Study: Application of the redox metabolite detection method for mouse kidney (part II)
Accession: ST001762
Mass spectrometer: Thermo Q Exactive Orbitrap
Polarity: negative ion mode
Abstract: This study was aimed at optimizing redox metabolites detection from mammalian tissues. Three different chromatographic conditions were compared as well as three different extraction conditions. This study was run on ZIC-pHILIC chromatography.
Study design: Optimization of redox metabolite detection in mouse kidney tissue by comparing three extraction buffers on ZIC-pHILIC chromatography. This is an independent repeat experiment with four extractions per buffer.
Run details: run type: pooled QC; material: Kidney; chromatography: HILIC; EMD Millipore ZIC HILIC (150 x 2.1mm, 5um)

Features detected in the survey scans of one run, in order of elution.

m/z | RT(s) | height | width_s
251.024 | 592 | 1.3e5 | 10
235.170 | 592 | 1.2e5 | 14
174.089 | 592 | 1.1e5 | 16
278.529 | 592 | 1.0e5 | 15
315.096 | 592 | 9.4e4 | 5
305.996 | 592 | 7.4e4 | 7
560.068 | 592 | 7.0e4 | 4
408.045 | 592 | 6.4e4 | 10
250.093 | 592 | 5.9e4 | 8
221.182 | 592 | 5.4e4 | 3
137.024 | 592 | 5.2e4 | 30
492.102 | 592 | 4.4e4 | 2
269.089 | 592 | 4.2e4 | 8
229.029 | 592 | 4.0e4 | 12
127.076 | 592 | 4.0e4 | 10
334.008 | 592 | 3.8e4 | 10
309.032 | 593 | 6.2e4 | 9
134.047 | 594 | 3.3e5 | 21
78.959 | 594 | 2.6e5 | 16
194.005 | 594 | 1.6e5 | 16
207.956 | 594 | 1.2e5 | 16
300.049 | 594 | 1.2e5 | 23
354.073 | 594 | 1.0e5 | 9
347.039 | 594 | 7.4e4 | 6
244.033 | 594 | 5.8e4 | 6
227.980 | 594 | 5.3e4 | 9
482.540 | 594 | 5.0e4 | 11
185.082 | 594 | 4.8e4 | 53
160.949 | 594 | 4.6e4 | 25
343.092 | 594 | 4.5e4 | 10
229.959 | 594 | 4.5e4 | 6
293.952 | 594 | 4.3e4 | 7
112.988 | 594 | 4.1e4 | 6
280.207 | 594 | 3.8e4 | 10
326.026 | 595 | 1.5e5 | 9
446.034 | 595 | 3.7e5 | 15
304.044 | 595 | 1.9e5 | 9
290.100 | 595 | 1.6e5 | 14
187.988 | 595 | 1.0e5 | 12
348.008 | 595 | 7.8e4 | 6
